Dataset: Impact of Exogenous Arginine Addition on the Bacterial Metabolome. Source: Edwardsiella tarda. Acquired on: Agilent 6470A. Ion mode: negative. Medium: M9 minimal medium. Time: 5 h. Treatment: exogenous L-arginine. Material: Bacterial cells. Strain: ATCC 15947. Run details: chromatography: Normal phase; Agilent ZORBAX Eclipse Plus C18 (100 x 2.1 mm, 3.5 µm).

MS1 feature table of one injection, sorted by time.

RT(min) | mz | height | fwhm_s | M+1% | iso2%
10.42 | 391.208 | 9.6e5 | 5 | 26 | -
10.42 | 589.183 | 9.2e5 | 9 | - | -
10.42 | 535.176 | 6.9e5 | 9 | 47 | -
10.42 | 561.198 | 6.6e5 | 11 | - | -
10.42 | 871.512 | 5.9e5 | 7 | 57 | -
10.42 | 125.810 | 5.4e5 | 11 | - | -
10.42 | 301.238 | 5.3e5 | 4 | - | -
10.42 | 595.169 | 5.1e5 | 5 | - | -
10.42 | 385.190 | 4.5e5 | 4 | - | -
10.42 | 663.157 | 4.5e5 | 5 | - | -
10.42 | 1054.621 | 4.4e5 | 21 | - | -
10.42 | 1029.469 | 4.2e5 | 8 | - | -
10.42 | 781.461 | 3.6e5 | 3 | - | -
10.42 | 167.010 | 6.4e5 | 9 | - | -
10.42 | 435.848 | 5.2e5 | 3 | - | -
10.42 | 109.066 | 4.8e5 | 9 | - | -
10.42 | 269.239 | 4.6e5 | 10 | - | -
10.42 | 503.033 | 3.9e5 | 9 | - | -
10.42 | 142.995 | 3.5e5 | 86 | - | -
10.43 | 493.209 | 1.9e6 | 10 | 21 | 30
10.43 | 893.494 | 1.4e6 | 6 | 45 | 16
10.43 | 526.304 | 1.4e6 | 66 | - | -
10.43 | 629.186 | 5.7e5 | 11 | 41 | -
10.43 | 323.013 | 4.0e5 | 110 | - | -
10.43 | 593.208 | 3.8e5 | 9 | - | -
10.44 | 108.816 | 2.7e6 | 2 | - | -
10.44 | 118.925 | 1.2e6 | 10 | - | -
10.44 | 843.177 | 1.2e6 | 10 | 28 | -
10.44 | 911.165 | 7.1e5 | 11 | - | -
10.44 | 961.482 | 5.7e5 | 8 | 56 | -
10.44 | 565.209 | 4.1e5 | 9 | - | -
10.44 | 226.994 | 3.8e5 | 95 | - | -
10.44 | 697.173 | 3.4e5 | 12 | - | -
10.45 | 435.197 | 1.1e6 | 6 | - | -
10.45 | 248.967 | 4.3e5 | 17 | - | -
10.46 | 435.075 | 1.9e6 | 9 | 22 | -
10.46 | 526.806 | 8.6e5 | 54 | - | -
10.46 | 1053.618 | 5.8e5 | 42 | - | -
10.46 | 979.153 | 4.9e5 | 12 | - | -
10.46 | 1047.140 | 3.6e5 | 12 | - | -
10.47 | 533.311 | 7.5e5 | 28 | - | -
10.47 | 776.193 | 5.5e5 | 11 | - | -
10.49 | 132.925 | 3.7e5 | 15 | - | -
10.50 | 435.093 | 1.4e6 | 4 | - | -
10.50 | 108.816 | 1.4e6 | 2 | - | -
10.50 | 259.001 | 3.9e5 | 123 | - | -
10.50 | 116.932 | 3.7e5 | 16 | - | -
10.50 | 506.324 | 3.4e5 | 5 | - | -
10.51 | 577.276 | 6.7e5 | 10 | - | -
10.51 | 424.246 | 5.6e5 | 5 | - | -
10.51 | 130.937 | 4.5e5 | 7 | - | -
10.52 | 436.272 | 7.8e5 | 6 | - | -
10.52 | 130.970 | 7.0e5 | 15 | - | -
10.52 | 116.950 | 4.7e5 | 18 | - | -
10.53 | 116.932 | 3.5e5 | 7 | - | -
10.55 | 533.813 | 3.8e5 | 39 | - | -
10.58 | 113.008 | 9.8e5 | 7 | - | -
10.58 | 130.972 | 5.2e5 | 6 | - | -
10.59 | 149.008 | 1.1e6 | 11 | - | -
10.59 | 313.078 | 9.3e5 | 13 | 24 | -
10.59 | 115.943 | 7.8e5 | 6 | - | -
10.59 | 115.914 | 4.6e5 | 4 | - | -
10.59 | 297.046 | 3.5e5 | 38 | - | -
10.60 | 165.040 | 3.0e6 | 12 | - | -
10.60 | 223.028 | 2.6e6 | 44 | - | -
10.60 | 443.247 | 9.4e5 | 5 | 26 | -
10.60 | 463.246 | 6.3e5 | 11 | 26 | -
10.61 | 239.059 | 1.7e6 | 68 | - | -
10.61 | 403.225 | 1.3e6 | 13 | 25 | -
10.61 | 349.235 | 6.2e5 | 5 | - | -
10.61 | 635.456 | 5.5e5 | 25 | - | -
10.61 | 701.438 | 5.2e5 | 22 | - | -
10.63 | 224.027 | 3.5e5 | 21 | - | -
10.66 | 190.927 | 1.8e6 | 12 | - | -
10.67 | 559.226 | 1.2e6 | 10 | 23 | -
10.67 | 326.903 | 8.9e5 | 5 | - | -
10.67 | 627.214 | 7.5e5 | 9 | 34 | -
10.67 | 435.267 | 6.7e5 | 7 | - | -
10.67 | 695.202 | 4.5e5 | 8 | - | -
10.69 | 112.964 | 7.6e5 | 3 | - | -
10.70 | 457.226 | 1.3e6 | 5 | 27 | -
10.70 | 258.915 | 7.3e5 | 5 | - | -
10.70 | 440.223 | 6.1e5 | 7 | 37 | -
10.70 | 127.002 | 3.8e5 | 4 | - | -
10.71 | 393.277 | 1.6e6 | 5 | 21 | 29
10.71 | 118.925 | 1.3e6 | 11 | - | -
10.72 | 316.959 | 5.8e5 | 69 | - | -
10.72 | 182.987 | 4.2e5 | 127 | - | -
10.74 | 489.277 | 2.0e6 | 10 | 32 | -
10.75 | 118.925 | 1.1e6 | 7 | - | -
10.75 | 248.889 | 3.3e5 | 30 | - | -
10.76 | 283.110 | 7.7e5 | 10 | - | -
10.78 | 653.230 | 9.4e5 | 8 | 28 | -
10.79 | 281.248 | 3.3e6 | 10 | 21 | -
10.79 | 585.242 | 1.4e6 | 9 | 26 | -
10.79 | 721.218 | 4.8e5 | 10 | 36 | -
10.79 | 116.932 | 3.4e5 | 39 | - | -
10.81 | 115.927 | 3.4e5 | 25 | - | -
10.82 | 130.917 | 5.0e5 | 6 | - | -
10.83 | 113.008 | 1.2e6 | 11 | - | -
10.85 | 702.508 | 3.0e6 | 11 | 46 | 11
10.85 | 512.878 | 6.0e5 | 52 | - | -
10.85 | 996.825 | 5.2e5 | 36 | - | -
10.85 | 468.897 | 4.4e5 | 60 | - | -
10.86 | 758.867 | 5.5e5 | 40 | - | -
10.86 | 770.496 | 5.2e5 | 11 | 42 | -
10.87 | 598.853 | 3.4e5 | 14 | - | -
10.88 | 112.964 | 1.0e6 | 4 | - | -
10.89 | 118.925 | 1.2e6 | 6 | - | -
10.89 | 250.964 | 8.0e5 | 60 | - | -
10.90 | 112.962 | 1.3e6 | 6 | - | -
10.90 | 115.896 | 8.3e5 | 11 | - | -
10.90 | 690.879 | 5.5e5 | 38 | - | -
10.93 | 333.937 | 4.5e5 | 54 | - | -
10.93 | 382.925 | 4.4e5 | 50 | - | -
10.94 | 130.937 | 4.8e5 | 7 | - | -
10.95 | 513.292 | 1.3e6 | 37 | - | -
10.96 | 113.006 | 1.3e6 | 7 | - | -
10.96 | 115.915 | 5.3e5 | 5 | - | -
10.96 | 130.938 | 5.2e5 | 10 | - | -
10.96 | 826.855 | 4.0e5 | 32 | - | -
10.96 | 182.976 | 3.7e5 | 54 | - | -
10.97 | 792.861 | 2.3e6 | 44 | - | -
10.97 | 860.849 | 1.5e6 | 44 | - | -
10.98 | 385.938 | 2.1e6 | 55 | - | -
10.98 | 320.890 | 6.2e5 | 43 | - | -
10.98 | 335.907 | 3.8e5 | 43 | - | -
10.98 | 513.793 | 3.7e5 | 24 | - | -
11.00 | 249.963 | 2.2e6 | 59 | - | -
11.00 | 114.989 | 1.1e6 | 81 | - | -
11.00 | 782.832 | 4.9e5 | 41 | - | -
11.00 | 536.884 | 4.8e5 | 51 | - | -
11.01 | 402.893 | 2.5e6 | 41 | - | -
11.01 | 118.925 | 1.3e6 | 9 | - | -
11.01 | 494.910 | 1.1e6 | 50 | - | -
11.01 | 562.898 | 1.0e6 | 49 | - | -
11.01 | 181.975 | 9.3e5 | 60 | - | -
11.01 | 396.890 | 7.6e5 | 68 | - | -
11.01 | 199.931 | 5.9e5 | 51 | - | -
11.01 | 546.834 | 4.1e5 | 29 | - | -
11.01 | 648.854 | 3.9e5 | 42 | - | -
11.01 | 196.936 | 3.3e5 | 38 | - | -
11.02 | 442.893 | 2.4e6 | 50 | 8 | 29
11.02 | 510.881 | 2.0e6 | 51 | - | -
11.02 | 308.916 | 1.3e6 | 51 | - | -
11.02 | 426.923 | 1.2e6 | 50 | - | -
11.02 | 646.857 | 1.2e6 | 41 | - | -
11.02 | 170.943 | 1.0e6 | 58 | - | -
11.02 | 606.856 | 8.6e5 | 38 | - | -
11.02 | 630.886 | 8.6e5 | 47 | - | -
11.02 | 714.844 | 7.2e5 | 41 | - | -
11.02 | 685.482 | 6.6e5 | 42 | 46 | -
11.02 | 1047.569 | 6.2e5 | 43 | - | -
11.02 | 522.914 | 6.0e5 | 51 | - | -
11.02 | 742.831 | 4.3e5 | 26 | - | -
11.02 | 658.890 | 3.3e5 | 49 | - | -
11.05 | 130.937 | 4.4e5 | 5 | - | -
11.06 | 266.919 | 1.9e6 | 55 | - | -
11.06 | 521.913 | 1.5e6 | 53 | - | -
11.06 | 622.892 | 4.0e5 | 47 | - | -
11.07 | 115.942 | 9.6e5 | 6 | - | -
11.07 | 384.948 | 5.6e5 | 36 | - | -
11.07 | 116.950 | 5.2e5 | 6 | - | -
11.08 | 290.948 | 5.2e5 | 46 | - | -
11.08 | 1064.813 | 3.9e5 | 40 | - | -
11.08 | 172.940 | 3.7e5 | 52 | - | -
11.09 | 238.931 | 2.9e6 | 54 | - | -
11.09 | 928.837 | 8.7e5 | 39 | - | -
11.09 | 657.889 | 7.6e5 | 46 | - | -
11.09 | 386.939 | 7.5e5 | 53 | - | -
11.09 | 541.270 | 6.4e5 | 10 | - | -
11.09 | 580.866 | 6.3e5 | 37 | - | -
11.09 | 403.894 | 4.8e5 | 39 | - | -
11.09 | 599.529 | 4.0e5 | 13 | 43 | 38
11.09 | 894.843 | 3.8e5 | 23 | - | -
11.10 | 374.906 | 2.9e6 | 52 | - | -
11.10 | 317.951 | 2.6e6 | 54 | - | -
11.10 | 538.868 | 1.2e6 | 39 | - | -
11.10 | 478.847 | 6.2e5 | 30 | - | -
11.10 | 793.864 | 4.0e5 | 43 | - | -
11.10 | 358.935 | 4.0e5 | 40 | - | -
11.10 | 733.503 | 3.5e5 | 38 | - | -
11.12 | 264.934 | 3.3e5 | 97 | - | -
11.13 | 115.915 | 5.7e5 | 18 | - | -
11.14 | 112.963 | 1.4e6 | 6 | - | -
11.14 | 115.897 | 1.0e6 | 6 | - | -
11.14 | 376.903 | 9.2e5 | 50 | - | -
11.14 | 130.916 | 7.6e5 | 5 | - | -
11.14 | 698.873 | 6.3e5 | 38 | - | -
11.14 | 252.903 | 5.5e5 | 43 | - | -
11.14 | 721.218 | 4.8e5 | 10 | - | -
11.14 | 766.861 | 4.5e5 | 40 | - | -
11.14 | 248.888 | 3.6e5 | 10 | - | -
11.15 | 578.869 | 1.7e6 | 48 | - | -
11.15 | 470.881 | 1.6e6 | 47 | - | -
11.15 | 585.242 | 1.6e6 | 10 | 30 | -
11.15 | 281.248 | 1.1e6 | 11 | 27 | -
11.15 | 342.872 | 8.8e5 | 46 | - | -
11.15 | 653.230 | 8.4e5 | 10 | 33 | -
11.15 | 410.860 | 7.6e5 | 40 | - | -
